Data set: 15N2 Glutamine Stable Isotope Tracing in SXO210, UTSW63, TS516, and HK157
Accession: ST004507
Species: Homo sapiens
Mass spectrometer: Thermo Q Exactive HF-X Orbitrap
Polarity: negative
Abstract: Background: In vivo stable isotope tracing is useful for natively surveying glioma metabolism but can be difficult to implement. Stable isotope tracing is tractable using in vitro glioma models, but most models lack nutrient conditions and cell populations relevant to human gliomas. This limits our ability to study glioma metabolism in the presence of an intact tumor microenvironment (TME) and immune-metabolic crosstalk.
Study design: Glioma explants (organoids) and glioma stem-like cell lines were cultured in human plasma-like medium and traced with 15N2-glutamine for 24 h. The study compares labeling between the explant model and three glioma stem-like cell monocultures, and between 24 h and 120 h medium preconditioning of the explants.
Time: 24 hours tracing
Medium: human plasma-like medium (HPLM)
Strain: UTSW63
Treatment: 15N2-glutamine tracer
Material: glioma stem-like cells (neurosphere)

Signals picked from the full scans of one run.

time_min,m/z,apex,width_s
15.50,96.009,1.9e5,10
15.50,165.058,1.5e5,12
15.50,132.056,1.5e5,8
15.50,108.020,1.5e5,8
15.50,122.036,1.4e5,10
15.50,95.025,1.3e5,8
15.50,112.999,1.2e5,12
15.50,384.931,1.2e5,13
15.50,114.019,1.1e5,10
15.50,263.035,8.2e4,14
15.50,134.047,6.9e4,8
15.50,130.041,6.9e4,8
15.50,143.107,6.6e4,10
15.50,99.009,6.5e4,9
15.50,139.051,6.1e4,7
15.50,166.040,6.1e4,8
15.50,72.009,5.7e4,13
15.50,142.051,4.9e4,6
15.50,173.047,4.7e4,6
15.50,373.045,4.5e4,8
15.50,201.025,4.4e4,12
15.50,175.062,4.2e4,8
15.50,146.036,4.0e4,8
15.50,119.025,3.8e4,9
15.50,129.030,3.8e4,14
15.50,163.023,3.2e4,17
15.52,384.833,4.1e5,20
15.52,86.025,3.1e5,6
15.52,82.030,1.9e5,9
15.52,124.051,1.2e5,8
15.52,148.051,1.2e5,8
15.52,88.004,1.0e5,13
15.52,120.056,1.0e5,8
15.52,241.039,1.0e5,13
15.52,123.056,1.0e5,9
15.52,138.067,9.4e4,6
15.52,100.040,7.8e4,9
15.52,116.035,7.2e4,10
15.52,118.041,7.2e4,7
15.52,107.036,7.0e4,9
15.52,156.001,6.8e4,10
15.52,244.982,6.8e4,14
15.52,225.007,6.3e4,14
15.52,299.026,5.7e4,10
15.52,77.969,5.0e4,10
15.52,131.035,3.9e4,10
15.52,136.991,3.7e4,14
15.54,105.046,1.1e5,9
15.54,131.089,6.1e4,10
15.54,107.044,6.0e4,9
15.54,101.058,5.7e4,10
15.54,120.038,5.5e4,6
15.54,217.003,4.9e4,10
15.54,212.075,4.9e4,13
15.56,115.076,3.5e5,12
15.56,182.964,3.0e5,12
15.56,95.980,3.0e5,12
15.56,96.977,1.9e5,13
15.56,242.985,1.9e5,14
15.56,101.024,1.5e5,8
15.56,102.064,1.4e5,13
15.56,78.959,1.2e5,12
15.56,164.065,1.1e5,10
15.56,184.961,9.5e4,12
15.56,89.024,9.3e4,12
15.56,129.092,8.8e4,12
15.56,284.267,7.7e4,10
15.56,254.919,6.9e4,5
15.56,88.040,5.3e4,12
15.56,101.080,4.8e4,14
15.56,338.988,4.6e4,5
15.56,122.024,4.5e4,13
